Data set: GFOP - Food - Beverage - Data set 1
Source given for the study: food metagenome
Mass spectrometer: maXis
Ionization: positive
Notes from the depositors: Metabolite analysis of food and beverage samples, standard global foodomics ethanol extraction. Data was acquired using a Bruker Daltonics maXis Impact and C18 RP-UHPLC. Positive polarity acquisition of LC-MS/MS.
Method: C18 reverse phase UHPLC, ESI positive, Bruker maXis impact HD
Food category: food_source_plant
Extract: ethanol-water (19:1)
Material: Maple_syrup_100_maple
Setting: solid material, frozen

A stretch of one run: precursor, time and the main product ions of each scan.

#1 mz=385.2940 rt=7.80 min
strong (over 50%): m/z 385.2940
medium (15 to 50%): m/z 324.3312
weak (up to 15%): m/z 325.3268

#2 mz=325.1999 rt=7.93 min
strong (over 50%): m/z 325.1980
medium (15 to 50%): m/z 85.0302 / 186.2224 / 269.1389
weak (up to 15%): m/z 187.2230

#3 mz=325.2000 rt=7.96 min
strong (over 50%): m/z 186.2229 / 325.2004
weak (up to 15%): m/z 184.2088 / 187.2257

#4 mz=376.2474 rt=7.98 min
strong (over 50%): m/z 376.2474
medium (15 to 50%): m/z 264.1234
weak (up to 15%): m/z 136.1150 / 200.1316 / 316.2268

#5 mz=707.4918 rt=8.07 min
strong (over 50%): m/z 707.4944
medium (15 to 50%): m/z 365.1066
weak (up to 15%): m/z 185.0412 / 203.0537 / 366.1094 / 367.1129 / 704.5463

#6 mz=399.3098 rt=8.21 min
strong (over 50%): m/z 399.3097
medium (15 to 50%): m/z 175.0168 / 231.0787
weak (up to 15%): m/z 193.0279 / 217.1077 / 232.0904 / 287.1396

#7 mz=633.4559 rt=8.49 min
strong (over 50%): m/z 633.4564
weak (up to 15%): m/z 304.2585 / 353.2653 / 354.2705 / 365.1061

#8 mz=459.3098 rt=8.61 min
strong (over 50%): m/z 459.3093
weak (up to 15%): m/z 337.2102 / 457.3535

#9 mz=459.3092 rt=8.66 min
strong (over 50%): m/z 459.3101
medium (15 to 50%): m/z 457.3507

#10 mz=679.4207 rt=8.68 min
strong (over 50%): m/z 679.4203
weak (up to 15%): m/z 184.0740 / 219.1756 / 267.1225 / 268.1241 / 269.1272 / 323.1888 / 324.1884 / 325.1930 / 365.1097 / 435.1868 / 472.2441 / 491.2582 / 677.4099

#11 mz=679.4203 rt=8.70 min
strong (over 50%): m/z 679.4188
medium (15 to 50%): m/z 184.0732
weak (up to 15%): m/z 185.0793 / 268.1245 / 323.1888 / 365.1024 / 401.2288 / 529.3072

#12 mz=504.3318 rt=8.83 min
strong (over 50%): m/z 504.3316
medium (15 to 50%): m/z 236.1281 / 254.1379 / 444.3085
weak (up to 15%): m/z 190.1199 / 191.1256 / 208.1330 / 209.1420 / 218.1180 / 253.1252 / 255.1398 / 256.1435 / 332.1837 / 365.1060 / 388.2489 / 392.2060 / 393.2104 / 442.2996 / 445.3089 / 502.3149

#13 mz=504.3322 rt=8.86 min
strong (over 50%): m/z 504.3318
medium (15 to 50%): m/z 365.1061 / 444.3097
weak (up to 15%): m/z 185.0383 / 190.1191 / 203.0544 / 208.1370 / 216.1022 / 236.1277 / 254.1365 / 332.1765 / 366.1088 / 388.2469 / 392.2058 / 445.3136 / 502.3126

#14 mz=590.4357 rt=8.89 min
strong (over 50%): m/z 587.4134
medium (15 to 50%): m/z 588.4200
weak (up to 15%): m/z 99.0811 / 117.0915 / 137.1078 / 262.1479 / 280.1529 / 365.1040 / 530.3483 / 531.3478

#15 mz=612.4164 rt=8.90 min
strong (over 50%): m/z 612.4132
medium (15 to 50%): m/z 283.2648
weak (up to 15%): m/z 365.1033 / 389.2469 / 447.2990 / 505.3343

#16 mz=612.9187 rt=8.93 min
strong (over 50%): m/z 612.9169
weak (up to 15%): m/z 203.0533 / 365.1086 / 389.2544 / 505.3335 / 506.3387

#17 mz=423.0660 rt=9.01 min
strong (over 50%): m/z 365.1067
medium (15 to 50%): m/z 185.0426 / 203.0527 / 366.1118
weak (up to 15%): m/z 204.0561

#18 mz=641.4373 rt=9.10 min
strong (over 50%): m/z 641.4360
weak (up to 15%): m/z 117.0912 / 365.1073 / 389.2514 / 563.4019

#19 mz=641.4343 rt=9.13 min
strong (over 50%): m/z 641.4357
weak (up to 15%): m/z 303.1422 / 314.2108 / 365.1054 / 389.2488 / 447.2918 / 505.3511 / 506.3394

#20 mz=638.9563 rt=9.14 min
strong (over 50%): m/z 303.1398 / 365.1058 / 447.2939 / 636.4084 / 637.3984
medium (15 to 50%): m/z 117.0920

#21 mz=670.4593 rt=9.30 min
strong (over 50%): m/z 670.4572
medium (15 to 50%): m/z 365.1064
weak (up to 15%): m/z 389.2530 / 447.2909 / 563.3729 / 575.4936 / 622.0233

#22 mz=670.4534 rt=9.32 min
strong (over 50%): m/z 670.4565
weak (up to 15%): m/z 117.0889 / 175.1343 / 186.1220 / 365.1066 / 389.2553 / 447.2971 / 505.3439 / 575.5005 / 621.4195 / 622.0408

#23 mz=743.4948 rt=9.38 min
strong (over 50%): m/z 743.4912
medium (15 to 50%): m/z 365.1067
weak (up to 15%): m/z 366.1093 / 601.5209 / 603.5342 / 605.5601

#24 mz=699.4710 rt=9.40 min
strong (over 50%): m/z 699.4682
weak (up to 15%): m/z 163.0655 / 203.0511 / 365.1052 / 366.1147 / 603.5145

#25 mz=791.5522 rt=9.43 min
strong (over 50%): m/z 184.0744 / 791.5511
weak (up to 15%): m/z 185.0770 / 311.3001 / 312.3063 / 365.1021 / 647.6065 / 788.5151 / 788.6141 / 789.6108

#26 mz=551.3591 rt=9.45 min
strong (over 50%): m/z 551.3557
medium (15 to 50%): m/z 139.0777 / 167.0730 / 185.0822 / 549.3393
weak (up to 15%): m/z 121.0660 / 365.1082 / 379.2095 / 437.2220 / 439.2299 / 491.3353 / 492.3408

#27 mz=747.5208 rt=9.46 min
strong (over 50%): m/z 747.5229
weak (up to 15%): m/z 184.0731 / 311.2924 / 312.2999 / 313.3094 / 365.1136 / 579.5472 / 603.5406 / 604.5291 / 605.5560 / 606.5526 / 744.4776

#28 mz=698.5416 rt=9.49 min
strong (over 50%): m/z 311.2951 / 365.1067
weak (up to 15%): m/z 117.0894 / 203.0552 / 312.3051 / 447.2926 / 505.3373 / 563.3775 / 599.5005

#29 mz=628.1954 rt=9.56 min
strong (over 50%): m/z 223.0646 / 299.0620 / 355.0701
medium (15 to 50%): m/z 224.0636 / 225.0437 / 285.0114 / 356.0707 / 357.0701 / 359.0292 / 365.1057 / 371.1094
weak (up to 15%): m/z 73.0494 / 167.0510 / 238.1072 / 248.1290 / 266.1402 / 266.9966 / 281.0513 / 287.0096 / 297.0807 / 300.0603 / 341.0196 / 358.0679 / 361.0282 / 373.0894 / 429.0892 / 463.3011 / 625.0347

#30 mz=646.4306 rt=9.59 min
strong (over 50%): m/z 646.4328
medium (15 to 50%): m/z 586.4094
weak (up to 15%): m/z 205.0887 / 223.0989 / 234.1486 / 235.1514 / 262.1455 / 280.1553 / 362.1605 / 365.1058 / 366.1147 / 474.2892 / 475.2944 / 534.3044 / 535.3060 / 587.4126 / 644.4146

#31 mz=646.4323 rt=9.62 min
strong (over 50%): m/z 644.4135 / 646.4305
medium (15 to 50%): m/z 223.0975 / 280.1574 / 365.1069 / 586.4066
weak (up to 15%): m/z 203.0515 / 205.0860 / 234.1495 / 262.1452 / 366.1182 / 474.2774 / 534.3118 / 584.3976 / 587.4164 / 643.4720

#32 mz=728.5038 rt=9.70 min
strong (over 50%): m/z 728.4984
weak (up to 15%): m/z 175.1350 / 186.1260 / 260.1609 / 306.1694 / 324.1778 / 365.1068 / 366.1951 / 388.2437 / 389.2382 / 447.2894 / 672.4545

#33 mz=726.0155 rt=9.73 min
strong (over 50%): m/z 361.2167 / 365.1054
medium (15 to 50%): m/z 175.1353 / 235.1595 / 366.1097 / 388.2538 / 389.2511 / 563.3845 / 621.4182 / 679.4500

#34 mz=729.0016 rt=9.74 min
strong (over 50%): m/z 728.9998
medium (15 to 50%): m/z 727.4885
weak (up to 15%): m/z 117.0911 / 337.1022 / 338.1101 / 361.2170 / 365.1113 / 379.2268 / 388.2494 / 389.2530 / 563.3816 / 671.4561 / 727.3983

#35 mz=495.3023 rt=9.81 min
strong (over 50%): m/z 495.2989
weak (up to 15%): m/z 365.1100

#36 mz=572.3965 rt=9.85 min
strong (over 50%): m/z 572.3939
medium (15 to 50%): m/z 460.2703
weak (up to 15%): m/z 175.1254 / 202.1233 / 248.1008 / 248.1280 / 266.1386 / 348.1436 / 365.1033 / 400.2461 / 461.2759 / 512.3740 / 513.3679 / 569.4258

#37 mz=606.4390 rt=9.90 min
strong (over 50%): m/z 258.1490 / 276.1607 / 322.1653 / 434.2917 / 606.4366
medium (15 to 50%): m/z 190.1258 / 217.1248 / 235.1362 / 277.1640 / 336.1806 / 364.1794 / 365.1046
weak (up to 15%): m/z 149.0922 / 189.1304 / 203.0507 / 216.1418 / 245.1193 / 295.1705 / 304.1571 / 305.1597 / 323.1708 / 382.1895 / 435.2963 / 494.3174 / 495.3137 / 603.4033 / 604.4833

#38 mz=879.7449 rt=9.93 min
strong (over 50%): m/z 879.7412
medium (15 to 50%): m/z 365.1078 / 597.4858 / 599.5010 / 875.7056 / 876.7114
weak (up to 15%): m/z 123.1167 / 261.2256 / 263.2330 / 366.1140 / 475.3726 / 541.4331 / 543.4868 / 598.4940 / 600.5129 / 601.5251 / 877.7162

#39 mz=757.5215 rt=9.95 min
strong (over 50%): m/z 757.5189
medium (15 to 50%): m/z 184.0739
weak (up to 15%): m/z 365.1116 / 389.2510 / 447.2954 / 505.3306 / 754.5287

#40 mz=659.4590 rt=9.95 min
strong (over 50%): m/z 659.4608
medium (15 to 50%): m/z 599.4436
weak (up to 15%): m/z 223.1417 / 269.1499 / 333.1484 / 334.1285 / 353.2036 / 365.1085 / 375.1879 / 381.2689 / 417.2692 / 446.2537 / 463.2752 / 465.3344 / 466.3416 / 547.3344 / 548.3483 / 577.4661 / 578.4645 / 599.5038 / 600.4474

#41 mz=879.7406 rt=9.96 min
strong (over 50%): m/z 876.7159 / 879.7424
medium (15 to 50%): m/z 365.1074 / 597.4873 / 598.4895 / 599.5031 / 875.7161 / 877.7163
weak (up to 15%): m/z 95.0884 / 109.0978 / 149.1333 / 163.1503 / 261.2223 / 262.2271 / 263.2410 / 317.2525 / 366.1178 / 367.1107 / 543.4709 / 544.4834 / 573.4880 / 575.5005 / 595.4714 / 600.5078 / 601.5148

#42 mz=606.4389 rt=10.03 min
strong (over 50%): m/z 322.1657
medium (15 to 50%): m/z 276.1615 / 304.1549 / 323.1682 / 434.2920
weak (up to 15%): m/z 216.1377 / 258.1483 / 262.1466 / 277.1643 / 305.1644 / 365.1078 / 388.2870 / 435.2951 / 546.4194 / 547.4158 / 606.4388

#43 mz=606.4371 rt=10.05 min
strong (over 50%): m/z 322.1664
medium (15 to 50%): m/z 276.1605 / 304.1522 / 323.1675 / 365.1047 / 434.2920 / 606.4360
weak (up to 15%): m/z 192.0671 / 203.0515 / 217.1271 / 235.1329 / 258.1500 / 277.1612 / 366.1080 / 388.2874 / 416.2767 / 435.2916 / 546.4166

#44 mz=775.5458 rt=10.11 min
strong (over 50%): m/z 117.0887 / 334.1677 / 365.1053 / 714.4894 / 772.4963 / 773.4980
medium (15 to 50%): m/z 81.0322 / 157.1192 / 175.1333 / 184.0741 / 186.1263 / 233.1728 / 288.1574 / 295.1162 / 306.1700 / 313.1919 / 316.1554 / 335.1588 / 352.1705 / 389.2513 / 408.2442 / 447.2922 / 505.3322 / 563.3910 / 621.4177 / 679.4435 / 715.4984 / 718.4821

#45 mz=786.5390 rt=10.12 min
strong (over 50%): m/z 786.5392
medium (15 to 50%): m/z 184.0741
weak (up to 15%): m/z 117.0906 / 157.1056 / 175.1312 / 185.0738 / 186.1249 / 365.1085 / 389.2494 / 505.3352 / 647.5928 / 679.4677 / 727.5168

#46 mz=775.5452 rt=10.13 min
strong (over 50%): m/z 175.1338 / 184.0739 / 334.1671 / 447.2926 / 505.3397 / 563.3795 / 714.4944 / 715.4891 / 772.5032
medium (15 to 50%): m/z 115.0800 / 117.0911 / 157.1066 / 186.1269 / 195.0068 / 277.1058 / 295.1176 / 306.1711 / 352.1778 / 365.1075 / 389.2575 / 506.3400 / 602.3724 / 654.4665 / 679.4620 / 718.4951 / 719.4935 / 737.4963 / 773.5026

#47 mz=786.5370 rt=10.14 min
strong (over 50%): m/z 786.5377
medium (15 to 50%): m/z 184.0746
weak (up to 15%): m/z 175.1291 / 186.1279 / 365.1030 / 447.2933 / 505.3322 / 564.3829 / 606.5495 / 621.4266 / 647.6014 / 727.5196 / 737.5048 / 784.6138

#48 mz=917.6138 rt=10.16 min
strong (over 50%): m/z 415.1758 / 471.2392 / 527.3016
medium (15 to 50%): m/z 416.1781 / 472.2438 / 528.3051 / 563.2292 / 581.2372 / 619.2885 / 637.3032 / 675.3528 / 693.3652 / 731.4167
weak (up to 15%): m/z 259.1722 / 267.1236 / 417.1835 / 473.2440 / 529.3101 / 564.2314 / 582.2401 / 583.3641 / 620.2922 / 638.3052 / 639.4276 / 676.3612 / 694.3628 / 732.4224 / 749.4296

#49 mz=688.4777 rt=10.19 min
strong (over 50%): m/z 688.4796
medium (15 to 50%): m/z 251.0914 / 628.4568 / 686.4601
weak (up to 15%): m/z 216.1429 / 233.0857 / 269.1058 / 290.1359 / 308.1486 / 365.1042 / 404.2090 / 433.2545 / 516.3339 / 517.3336 / 576.3501 / 610.4712 / 629.4562 / 632.4529 / 685.4399

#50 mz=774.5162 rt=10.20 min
strong (over 50%): m/z 774.5138
weak (up to 15%): m/z 175.1349 / 184.0734 / 288.1557 / 332.1488 / 334.1711 / 365.1046 / 602.3688 / 654.4666 / 714.4919 / 716.4872 / 772.0095 / 772.4993

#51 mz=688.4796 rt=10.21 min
strong (over 50%): m/z 688.4787
medium (15 to 50%): m/z 628.4611
weak (up to 15%): m/z 244.1352 / 251.0925 / 262.1445 / 290.1400 / 308.1497 / 309.1577 / 365.1052 / 404.2050 / 516.3342 / 517.3367 / 576.3521 / 629.4473 / 633.4329 / 685.4215 / 686.4633
